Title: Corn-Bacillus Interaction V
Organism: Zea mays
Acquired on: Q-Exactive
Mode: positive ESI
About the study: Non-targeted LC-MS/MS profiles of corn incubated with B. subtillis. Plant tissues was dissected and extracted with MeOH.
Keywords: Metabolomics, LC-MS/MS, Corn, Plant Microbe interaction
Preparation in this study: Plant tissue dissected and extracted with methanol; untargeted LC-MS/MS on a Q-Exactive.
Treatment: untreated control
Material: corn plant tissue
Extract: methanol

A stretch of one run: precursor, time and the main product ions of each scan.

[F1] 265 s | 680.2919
89.0395 / 30,
93.0708 / 32,
95.0859 / 43,
109.1013 / 82,
119.0872 / 30,
121.1025 / 22,
135.0443 / 58,
137.0964 / 60,
145.0286 / 67,
147.1189 / 29,
163.0392 / 1000,
164.0427 / 117,
166.0503 / 87,
178.0526 / 41,
257.1938 / 28,
275.2004 / 166,
276.2036 / 40,
293.2113 / 55,
419.2157 / 23,
447.3574 / 31,
465.2122 / 70

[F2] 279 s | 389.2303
80.9486 / 29,
81.0708 / 48,
95.0862 / 21,
105.0714 / 21,
119.0868 / 27,
121.0664 / 72,
149.0235 / 867,
166.0520 / 51,
167.0341 / 97,
172.9534 / 21,
193.1253 / 130,
199.0663 / 23,
209.1171 / 44,
211.0676 / 56,
213.0799 / 256,
225.1517 / 20,
229.0542 / 31,
229.0750 / 547,
230.0820 / 29,
231.0907 / 234,
243.0946 / 198,
247.0853 / 232,
261.1047 / 74,
269.1097 / 51,
331.1573 / 148,
333.2079 / 20,
348.2195 / 22,
349.1306 / 40,
349.1691 / 1000,
350.1723 / 123,
355.1862 / 120,
358.2065 / 47,
367.1790 / 204,
368.1913 / 60,
389.2303 / 880

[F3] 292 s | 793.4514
379.2458 / 146,
380.2496 / 35,
437.1380 / 43,
437.1935 / 1000,
438.1970 / 295,
439.1994 / 26

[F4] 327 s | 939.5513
496.1831 / 23,
497.1810 / 186,
498.1835 / 83,
524.1805 / 58,
525.1849 / 32,
552.2170 / 23,
556.1958 / 1000,
557.1985 / 549,
558.1966 / 144,
569.2029 / 92,
570.2070 / 47,
571.2194 / 22,
587.2274 / 31,
597.1983 / 51,
598.2006 / 38,
629.0740 / 26,
629.2250 / 913,
630.2277 / 537,
631.2264 / 160,
661.2509 / 317,
662.2532 / 174,
663.2550 / 54

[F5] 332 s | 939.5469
497.1817 / 200,
498.1844 / 84,
499.1862 / 20,
524.1665 / 53,
525.1677 / 28,
551.2047 / 23,
552.2078 / 37,
553.2100 / 24,
556.1960 / 1000,
557.1984 / 534,
558.1967 / 140,
569.2047 / 89,
570.2045 / 34,
574.2094 / 22,
587.2122 / 26,
597.1990 / 46,
598.2028 / 29,
629.2250 / 803,
630.2276 / 474,
631.2267 / 147,
660.2502 / 20,
661.2512 / 216,
662.2526 / 113,
663.2548 / 35

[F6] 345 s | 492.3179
251.0466 / 447,
252.0498 / 62,
283.2629 / 28,
307.1088 / 552,
308.1121 / 102,
363.1723 / 1000,
364.1756 / 260,
365.1776 / 24,
419.2348 / 498,
420.2382 / 154,
475.2967 / 169,
476.3001 / 65

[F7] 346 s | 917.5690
479.2479 / 83,
480.2547 / 35,
487.2116 / 28,
493.2631 / 38,
503.2467 / 37,
517.2242 / 71,
518.2296 / 33,
519.2459 / 24,
523.2429 / 24,
535.2455 / 32,
537.2496 / 64,
547.2340 / 43,
551.1501 / 27,
551.2662 / 1000,
552.2722 / 581,
553.2791 / 108,
563.2428 / 36,
565.2455 / 28,
579.2626 / 59,
580.2451 / 28,
589.2466 / 32,
595.2544 / 30,
606.2435 / 33,
607.2540 / 75,
608.2585 / 29,
609.2623 / 27,
621.2330 / 47,
623.2506 / 35,
639.2797 / 283,
640.2816 / 128,
641.2697 / 37,
830.5713 / 49,
831.5745 / 35,
886.5783 / 23,
899.5448 / 24,
917.5806 / 135

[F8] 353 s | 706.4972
327.0775 / 131,
383.1410 / 323,
384.1444 / 54,
439.2033 / 587,
440.2066 / 133,
495.2661 / 1000,
496.2693 / 298,
497.2723 / 31,
551.3286 / 503,
552.3318 / 159,
553.3356 / 21,
595.4736 / 26,
607.3913 / 503,
608.3950 / 187,
609.3990 / 25,
663.4540 / 333,
664.4576 / 133,
665.4589 / 20

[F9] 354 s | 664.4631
81.0701 / 29,
93.0700 / 28,
95.0856 / 25,
105.0701 / 21,
117.0912 / 27,
119.0854 / 21,
121.1010 / 20,
133.1013 / 20,
147.1171 / 27,
251.0465 / 21,
327.0777 / 309,
328.0811 / 110,
383.1410 / 489,
384.1443 / 232,
385.1470 / 33,
439.2035 / 641,
440.2069 / 374,
441.2103 / 68,
447.3458 / 26,
495.2661 / 1000,
496.2693 / 698,
497.2726 / 156,
551.3286 / 514,
552.3320 / 441,
553.3352 / 98,
607.3916 / 290,
608.3947 / 306,
609.3978 / 75,
664.4575 / 74

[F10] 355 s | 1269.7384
460.2242 / 26,
461.2324 / 39,
547.2704 / 219,
548.2733 / 80,
607.2917 / 1000,
608.2948 / 378,
609.2973 / 37

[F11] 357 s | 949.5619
340.2685 / 34,
423.2258 / 57,
463.2165 / 108,
465.2345 / 36,
495.2494 / 182,
519.2208 / 44,
555.2409 / 37,
563.2275 / 34,
579.2297 / 48,
581.2517 / 70,
595.2528 / 63,
611.2566 / 52,
621.2465 / 72,
627.2529 / 70,
628.2756 / 51,
629.2597 / 310,
630.2708 / 53,
639.2588 / 173,
640.2559 / 73,
653.2586 / 39,
670.2638 / 514,
671.2692 / 1000,
672.2759 / 363,
673.2913 / 47,
693.8574 / 37,
859.5460 / 179,
889.7304 / 50,
891.5754 / 45

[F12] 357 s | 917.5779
465.2296 / 31,
479.2445 / 68,
480.2484 / 40,
493.2614 / 41,
503.2449 / 32,
519.2398 / 25,
523.2335 / 24,
537.2502 / 66,
538.2515 / 23,
547.2336 / 49,
551.2654 / 1000,
552.2701 / 569,
553.2755 / 123,
565.2438 / 30,
579.2624 / 49,
580.2653 / 24,
607.2559 / 61,
608.2605 / 20,
609.2352 / 33,
639.2829 / 209,
640.2854 / 107,
641.2621 / 66,
830.5701 / 39,
831.5745 / 29,
885.5560 / 24,
917.5795 / 100

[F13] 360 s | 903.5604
451.2228 / 74,
465.2352 / 40,
493.2669 / 40,
503.2475 / 271,
504.2487 / 140,
519.2479 / 104,
521.2546 / 124,
531.2505 / 81,
537.2502 / 424,
538.2560 / 497,
539.2609 / 165,
546.2208 / 124,
547.2479 / 179,
548.2468 / 90,
565.2437 / 381,
566.2486 / 240,
575.2715 / 154,
576.2703 / 63,
581.2851 / 94,
583.2689 / 115,
589.2482 / 132,
590.2601 / 74,
593.2403 / 133,
605.2534 / 90,
606.2429 / 230,
607.2544 / 571,
608.2598 / 229,
609.2760 / 90,
624.2721 / 262,
625.2651 / 1000,
626.2681 / 444,
661.3113 / 63,
885.5604 / 163,
886.5536 / 191,
887.5760 / 42,
903.5635 / 495

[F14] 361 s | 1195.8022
85.0472 / 62,
279.0768 / 61,
483.2285 / 71,
484.2384 / 80,
485.2429 / 367,
486.2410 / 79,
533.2632 / 226,
543.2512 / 68,
557.2689 / 287,
592.2717 / 101,
593.2854 / 227,
616.2828 / 355,
617.2748 / 1000,
618.2941 / 361,
631.3045 / 122,
632.3026 / 68,
741.4138 / 96,
742.4165 / 88,
800.4214 / 81,
801.4388 / 345,
802.4399 / 129,
818.4402 / 291,
819.4306 / 413,
917.5168 / 242,
918.5020 / 72,
1195.8160 / 355

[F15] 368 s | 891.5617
423.2184 / 610,
424.2224 / 272,
439.2191 / 35,
440.2288 / 53,
465.2384 / 43,
481.2230 / 81,
483.2421 / 106,
484.2471 / 60,
495.2384 / 157,
496.2451 / 160,
497.2289 / 77,
509.2305 / 113,
510.2297 / 37,
511.2430 / 49,
512.2488 / 52,
525.2516 / 62,
526.2633 / 31,
527.2651 / 108,
528.2772 / 43,
537.2482 / 38,
568.2679 / 84,
569.2781 / 259,
570.2637 / 249,
571.2549 / 656,
572.2585 / 184,
577.2802 / 31,
578.2890 / 34,
612.2586 / 818,
613.2648 / 1000,
614.2690 / 345,
615.2812 / 42,
847.5762 / 69,
848.5714 / 58,
849.5498 / 141,
850.5553 / 96,
891.5628 / 201

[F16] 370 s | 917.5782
465.2298 / 40,
479.2450 / 94,
480.2516 / 43,
493.2623 / 46,
503.2447 / 100,
504.2495 / 38,
511.2370 / 31,
519.2427 / 33,
521.2623 / 24,
523.2333 / 32,
537.2502 / 63,
539.2263 / 25,
547.2341 / 72,
548.2362 / 27,
551.2656 / 1000,
552.2703 / 680,
553.2759 / 149,
565.2438 / 72,
566.2498 / 27,
571.2544 / 54,
579.2624 / 101,
580.2651 / 45,
581.2400 / 281,
599.2506 / 155,
607.2557 / 77,
608.2581 / 41,
639.2829 / 291,
640.2847 / 124,
641.2629 / 45,
830.5684 / 41,
831.5757 / 28,
859.5394 / 118,
877.5493 / 56,
885.5542 / 49,
886.5574 / 30,
917.5795 / 139

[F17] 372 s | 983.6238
81.0707 / 27,
259.1438 / 122,
446.1792 / 52,
459.2164 / 65,
460.2233 / 73,
461.2397 / 28,
475.2219 / 88,
476.2182 / 85,
519.2394 / 49,
520.2538 / 46,
531.2480 / 39,
532.2527 / 37,
533.2560 / 243,
534.2596 / 76,
535.2336 / 126,
536.2374 / 62,
547.2341 / 258,
548.2401 / 204,
549.2476 / 73,
575.2267 / 70,
576.2458 / 45,
592.2697 / 189,
593.2748 / 244,
594.2820 / 77,
607.2557 / 1000,
608.2605 / 747,
609.2647 / 173,
645.3079 / 120,
646.3250 / 47,
704.3205 / 290,
705.3262 / 295,
706.3309 / 100,
886.5592 / 126,
887.5643 / 110,
888.5850 / 30,
983.6250 / 161

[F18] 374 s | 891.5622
423.2182 / 862,
424.2223 / 382,
437.2427 / 43,
440.2186 / 89,
465.2318 / 70,
481.2220 / 84,
483.2421 / 135,
484.2462 / 76,
495.2391 / 208,
496.2476 / 206,
497.2230 / 98,
498.2183 / 54,
509.2140 / 198,
510.2166 / 98,
511.2315 / 82,
512.2399 / 67,
525.2493 / 100,
526.2538 / 57,
527.2657 / 164,
528.2698 / 61,
537.2166 / 57,
553.2463 / 50,
568.2685 / 107,
569.2515 / 329,
570.2443 / 425,
571.2548 / 914,
572.2586 / 353,
573.2628 / 46,
612.2582 / 915,
613.2646 / 1000,
614.2688 / 329,
847.5681 / 49,
848.5544 / 46,
849.5526 / 136,
850.5563 / 89,
891.5630 / 206

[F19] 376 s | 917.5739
465.2292 / 192,
477.2708 / 54,
479.2460 / 112,
480.2531 / 83,
491.2166 / 64,
501.2333 / 62,
502.2433 / 55,
503.2447 / 488,
504.2476 / 196,
521.2574 / 174,
522.2577 / 67,
537.2506 / 116,
547.2354 / 210,
548.2389 / 102,
551.2663 / 1000,
552.2715 / 737,
553.2766 / 188,
565.2450 / 399,
566.2481 / 142,
571.2570 / 79,
579.2618 / 433,
580.2670 / 234,
581.2391 / 387,
599.2508 / 174,
606.2462 / 88,
607.2554 / 319,
608.2600 / 141,
609.2618 / 61,
621.2523 / 56,
639.2829 / 541,
640.2858 / 234,
641.2835 / 91,
859.5387 / 180,
885.5501 / 189,
886.5587 / 168,
917.5760 / 255

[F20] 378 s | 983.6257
432.2090 / 47,
450.2215 / 32,
475.2119 / 98,
476.2177 / 108,
531.2503 / 31,
535.2343 / 133,
536.2479 / 47,
547.2347 / 306,
548.2387 / 199,
549.2473 / 84,
575.2279 / 78,
576.2363 / 76,
607.2557 / 1000,
608.2614 / 725,
609.2659 / 181,
705.3401 / 46,
886.5603 / 203,
887.5653 / 142,
983.6384 / 40

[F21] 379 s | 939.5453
81.0707 / 74,
93.0708 / 31,
105.0711 / 31,
107.0866 / 31,
121.1022 / 36,
177.0569 / 40,
221.1573 / 81,
469.1978 / 79,
470.1951 / 39,
497.1913 / 73,
513.1757 / 123,
514.1762 / 121,
515.1869 / 29,
525.2155 / 275,
526.2175 / 256,
527.2117 / 158,
528.2145 / 69,
543.2322 / 81,
555.1895 / 176,
556.1938 / 496,
557.1969 / 293,
558.2039 / 38,
574.2526 / 92,
601.2315 / 909,
602.2323 / 1000,
603.2313 / 509,
604.2419 / 73,
628.2354 / 32,
629.2253 / 531,
630.2273 / 307,
631.2415 / 81,
660.2526 / 30,
661.2405 / 135,
662.2358 / 128,
879.5391 / 29,
880.5455 / 35

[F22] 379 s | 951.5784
83.0863 / 75,
133.1029 / 88,
285.9264 / 69,
351.1498 / 70,
451.7148 / 69,
466.2415 / 94,
480.1169 / 88,
495.2390 / 939,
496.2493 / 378,
507.2421 / 71,
522.2273 / 69,
524.2604 / 81,
537.2546 / 138,
547.2236 / 75,
571.2731 / 74,
579.2313 / 136,
580.2399 / 94,
581.2374 / 847,
582.2517 / 264,
597.2480 / 96,
609.2492 / 93,
640.2612 / 79,
641.2681 / 125,
643.2322 / 113,
672.2871 / 142,
673.2839 / 146,
858.5562 / 72,
859.5372 / 1000,
860.5429 / 762,
861.5477 / 79,
863.6093 / 73,
864.6146 / 102,
891.5680 / 124,
892.5735 / 80,
907.6097 / 75,
911.5663 / 109

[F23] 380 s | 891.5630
423.2180 / 733,
424.2219 / 333,
437.2401 / 43,
440.2191 / 71,
465.2393 / 45,
481.2228 / 83,
483.2424 / 95,
484.2526 / 54,
495.2415 / 168,
496.2473 / 170,
497.2325 / 58,
498.2321 / 49,
509.2293 / 196,
510.2221 / 107,
511.2410 / 64,
512.2490 / 55,
525.2507 / 87,
526.2633 / 45,
527.2660 / 152,
528.2784 / 58,
539.2438 / 50,
553.2562 / 57,
554.2599 / 43,
568.2742 / 82,
569.2593 / 288,
570.2438 / 396,
571.2551 / 924,
572.2590 / 322,
612.2587 / 939,
613.2644 / 1000,
614.2690 / 347,
847.5910 / 54,
848.5789 / 56,
849.5560 / 108,
850.5609 / 80,
891.5595 / 192

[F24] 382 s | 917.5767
465.2291 / 274,
466.2325 / 80,
477.2682 / 103,
479.2448 / 125,
480.2523 / 134,
491.2175 / 71,
503.2445 / 1000,
504.2476 / 423,
507.2387 / 70,
520.2483 / 94,
521.2559 / 355,
522.2603 / 124,
547.2347 / 265,
548.2379 / 140,
551.2674 / 269,
552.2726 / 461,
553.2781 / 165,
565.2446 / 689,
566.2477 / 315,
567.2583 / 81,
579.2611 / 895,
580.2654 / 460,
581.2769 / 455,
606.2476 / 188,
607.2551 / 504,
608.2585 / 185,
609.2693 / 215,
621.2327 / 88,
639.2830 / 733,
640.2875 / 519,
641.2968 / 541,
858.5641 / 69,
885.5527 / 357,
886.5565 / 295,
887.5587 / 70,
917.5787 / 315

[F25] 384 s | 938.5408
469.1869 / 58,
470.1995 / 26,
513.1772 / 153,
514.1779 / 64,
525.2139 / 289,
526.2160 / 147,
527.2072 / 69,
528.1938 / 38,
543.2251 / 47,
555.1882 / 221,
556.1919 / 175,
557.1908 / 44,
574.2444 / 58,
586.2087 / 48,
587.2114 / 23,
601.2302 / 1000,
602.2328 / 565,
603.2316 / 158,
628.2173 / 77,
629.2242 / 229,
630.2262 / 66,
660.2439 / 51,
661.2504 / 55,
879.5273 / 34,
880.5306 / 34

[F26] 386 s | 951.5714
95.0862 / 72,
239.0560 / 70,
422.4827 / 68,
473.5714 / 69,
495.2390 / 944,
496.2461 / 146,
497.2543 / 82,
507.2531 / 81,
537.2449 / 95,
539.2372 / 73,
562.2259 / 80,
579.2368 / 295,
580.2428 / 147,
581.2368 / 672,
587.2398 / 105,
613.2700 / 86,
641.2709 / 157,
643.2209 / 259,
672.2776 / 95,
673.2903 / 120,
674.2650 / 93,
675.2541 / 282,
859.5361 / 1000,
860.5405 / 682,
863.6180 / 300,
864.6151 / 127,
891.5749 / 118,
919.5744 / 101

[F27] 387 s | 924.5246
93.0705 / 84,
107.0862 / 36,
117.0708 / 42,
119.0862 / 38,
133.1024 / 53,
139.1146 / 37,
160.9885 / 33,
161.2110 / 32,
275.2044 / 47,
291.1969 / 32,
293.2143 / 58,
313.0957 / 54,
318.0471 / 40,
497.1913 / 151,
556.1956 / 835,
557.2064 / 231,
569.2043 / 44,
613.2101 / 194,
614.1938 / 260,
615.2032 / 78,
629.2251 / 1000,
630.2253 / 265,
639.4177 / 39,
645.2167 / 314,
646.2231 / 432,
647.2374 / 311

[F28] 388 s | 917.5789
465.2290 / 308,
466.2315 / 101,
477.2658 / 107,
479.2437 / 114,
480.2511 / 133,
491.2047 / 90,
503.2443 / 1000,
504.2475 / 363,
520.2473 / 70,
521.2551 / 334,
522.2582 / 116,
535.2662 / 54,
547.2341 / 250,
548.2380 / 129,
551.2669 / 94,
552.2731 / 385,
553.2767 / 138,
565.2448 / 705,
566.2480 / 260,
567.2556 / 49,
579.2609 / 801,
580.2647 / 438,
581.2748 / 239,
606.2483 / 174,
607.2551 / 510,
608.2585 / 194,
609.2699 / 94,
639.2820 / 824,
640.2858 / 413,
641.2956 / 259,
799.5513 / 75,
800.5543 / 52,
885.5533 / 485,
886.5559 / 396,
887.5586 / 82,
917.5787 / 375

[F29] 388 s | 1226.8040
203.1066 / 140,
217.1619 / 24,
219.1026 / 36,
219.1745 / 71,
259.1692 / 1000,
260.1726 / 162

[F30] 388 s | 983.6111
76.0064 / 23,
83.0862 / 36,
95.0862 / 53,
119.0871 / 25,
129.0526 / 20,
167.0588 / 23,
253.1359 / 38,
281.1321 / 49,
301.2047 / 24,
335.2636 / 44,
368.0909 / 27,
475.2206 / 89,
476.2284 / 81,
523.3136 / 30,
535.2429 / 99,
536.2424 / 44,
547.2349 / 274,
548.2383 / 222,
549.2545 / 36,
575.2376 / 46,
606.2685 / 27,
607.2554 / 1000,
608.2616 / 500,
609.2758 / 145,
825.1070 / 26,
886.5545 / 197,
887.5828 / 154,
983.6215 / 32

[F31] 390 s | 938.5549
85.0285 / 21,
405.1375 / 24,
469.1895 / 34,
513.1759 / 105,
514.1797 / 57,
525.2136 / 269,
526.2158 / 131,
527.2039 / 55,
543.2247 / 34,
555.1884 / 177,
556.1918 / 139,
557.1928 / 37,
574.2438 / 40,
586.2067 / 39,
587.2066 / 27,
601.2300 / 1000,
602.2327 / 541,
603.2316 / 155,
628.2162 / 48,
629.2248 / 156,
630.2267 / 51,
659.3633 / 29,
660.2460 / 48,
660.3659 / 23,
661.2499 / 53,
681.3459 / 64,
682.3480 / 39,
879.5278 / 26,
880.5344 / 23

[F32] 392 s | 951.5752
246.0800 / 44,
493.2250 / 55,
494.2361 / 62,
495.2393 / 1000,
496.2450 / 321,
508.2609 / 60,
511.2416 / 63,
515.2119 / 201,
529.2223 / 72,
536.2530 / 49,
537.2549 / 74,
539.2338 / 74,
562.2267 / 77,
563.2294 / 78,
571.2381 / 92,
579.2307 / 89,
580.2294 / 115,
581.2387 / 460,
582.2521 / 157,
587.2250 / 361,
599.2519 / 52,
611.2610 / 83,
612.2575 / 55,
613.2625 / 65,
615.2239 / 47,
643.2283 / 266,
672.2870 / 52,
673.2905 / 51,
674.2910 / 54,
675.2397 / 442,
781.7304 / 46,
859.5402 / 399,
860.5392 / 324,
861.5508 / 67,
891.5608 / 82,
929.5226 / 46

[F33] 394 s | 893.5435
510.2138 / 30,
539.1649 / 34,
539.2418 / 1000,
540.2449 / 443,
541.2369 / 145,
615.2593 / 59,
893.5495 / 81

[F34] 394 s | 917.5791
465.2287 / 289,
466.2332 / 109,
477.2657 / 121,
479.2441 / 122,
480.2512 / 137,
491.2039 / 77,
502.2341 / 46,
503.2444 / 1000,
504.2472 / 413,
520.2470 / 81,
521.2546 / 353,
522.2581 / 120,
535.2801 / 58,
537.2514 / 50,
547.2340 / 269,
548.2390 / 146,
551.2685 / 133,
552.2731 / 373,
553.2772 / 145,
565.2448 / 766,
566.2478 / 313,
579.2606 / 836,
580.2645 / 420,
581.2728 / 125,
606.2460 / 146,
607.2555 / 472,
608.2595 / 193,
621.2701 / 73,
639.2819 / 727,
640.2858 / 323,
641.2934 / 104,
799.5533 / 62,
885.5534 / 361,
886.5560 / 274,
887.5624 / 65,
917.5795 / 322

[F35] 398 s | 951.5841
123.0380 / 57,
140.0210 / 53,
142.1030 / 47,
178.0649 / 52,
374.8878 / 59,
481.2312 / 83,
494.2370 / 111,
495.2387 / 1000,
496.2513 / 336,
508.2542 / 101,
537.2531 / 107,
539.2414 / 99,
563.2326 / 94,
579.2366 / 69,
580.2386 / 64,
581.2421 / 680,
582.2523 / 250,
588.2421 / 74,
613.2701 / 71,
641.2702 / 80,
643.2259 / 84,
672.2819 / 82,
673.2966 / 182,
675.2595 / 93,
693.7882 / 54,
717.4135 / 58,
859.5393 / 614,
860.5422 / 526,
861.5519 / 78,
891.5679 / 103,
892.5795 / 105

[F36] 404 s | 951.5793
164.0857 / 54,
180.8721 / 65,
255.1514 / 67,
268.2025 / 64,
281.1325 / 81,
343.1335 / 78,
419.9632 / 74,
494.2369 / 120,
495.2390 / 1000,
496.2521 / 348,
508.2560 / 86,
509.2589 / 74,
536.2510 / 112,
537.2591 / 290,
539.2383 / 290,
540.2380 / 80,
554.2637 / 72,
564.2437 / 83,
581.2401 / 605,
582.2527 / 134,
614.2787 / 110,
671.2990 / 85,
673.2969 / 110,
859.5451 / 725,
860.5436 / 428,
878.1558 / 88,
891.5779 / 88,
933.6019 / 77,
951.5888 / 654

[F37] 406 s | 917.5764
465.2285 / 297,
477.2744 / 103,
480.2591 / 108,
503.2451 / 868,
504.2484 / 339,
521.2591 / 309,
522.2621 / 140,
537.2491 / 122,
545.2585 / 126,
547.2313 / 284,
548.2477 / 117,
551.2673 / 351,
552.2728 / 449,
553.2762 / 156,
561.2507 / 308,
562.2520 / 141,
565.2455 / 724,
566.2485 / 269,
579.2604 / 789,
580.2650 / 388,
581.2699 / 120,
589.2444 / 314,
590.2592 / 98,
606.2495 / 215,
607.2542 / 445,
608.2573 / 179,
621.2720 / 846,
622.2766 / 432,
623.2700 / 205,
624.2650 / 95,
639.2830 / 1000,
640.2859 / 443,
641.2872 / 155,
885.5520 / 354,
886.5566 / 327,
917.5768 / 422

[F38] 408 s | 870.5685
459.2175 / 105,
460.2247 / 85,
461.2320 / 68,
492.2511 / 28,
505.2198 / 26,
519.2387 / 37,
533.2548 / 1000,
534.2576 / 210,
592.2682 / 332,
593.2758 / 992,
594.2792 / 203

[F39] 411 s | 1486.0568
539.2416 / 1000,
540.2448 / 294,
615.2565 / 46,
893.5544 / 140,
894.5623 / 68

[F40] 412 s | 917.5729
465.2378 / 190,
480.2624 / 119,
503.2451 / 532,
504.2484 / 263,
519.2471 / 74,
521.2646 / 194,
530.2422 / 74,
537.2592 / 134,
545.2659 / 135,
547.2344 / 292,
548.2460 / 178,
551.2654 / 670,
552.2712 / 498,
553.2863 / 167,
561.2501 / 356,
562.2670 / 140,
563.2737 / 185,
565.2438 / 438,
566.2602 / 178,
577.2172 / 130,
579.2612 / 483,
580.2681 / 238,
589.2465 / 664,
590.2479 / 336,
606.2621 / 196,
607.2557 / 844,
608.2614 / 400,
621.2722 / 1000,
622.2773 / 473,
623.2507 / 254,
638.2812 / 142,
639.2817 / 874,
640.2861 / 453,
885.5545 / 494,
886.5591 / 400,
917.5719 / 367

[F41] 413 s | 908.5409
525.2263 / 125,
526.2305 / 91,
553.2213 / 1000,
554.1411 / 29,
554.2246 / 805,
555.2292 / 184,
629.2374 / 134,
630.2422 / 100,
631.2585 / 43,
908.5389 / 89

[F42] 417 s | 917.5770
405.2100 / 64,
409.9371 / 46,
503.2423 / 283,
504.2564 / 60,
521.2624 / 72,
537.2624 / 57,
547.2417 / 154,
548.2470 / 84,
551.2641 / 483,
552.2835 / 401,
553.2827 / 47,
559.2027 / 49,
561.2615 / 60,
563.2744 / 232,
565.2582 / 145,
574.2276 / 50,
575.2421 / 92,
577.2212 / 189,
578.2207 / 55,
579.2733 / 164,
580.2792 / 79,
589.2443 / 685,
590.2506 / 352,
591.2348 / 153,
592.2418 / 75,
606.2586 / 73,
607.2546 / 1000,
608.2563 / 362,
621.2717 / 261,
622.2789 / 67,
625.2724 / 124,
639.2798 / 482,
640.2967 / 212,
885.5536 / 461,
886.5600 / 400,
887.5654 / 53

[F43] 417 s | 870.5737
459.2174 / 114,
460.2241 / 90,
461.2322 / 76,
492.2529 / 24,
505.2177 / 28,
519.2379 / 32,
533.2549 / 1000,
534.2577 / 213,
592.2684 / 309,
593.2759 / 928,
594.2792 / 188
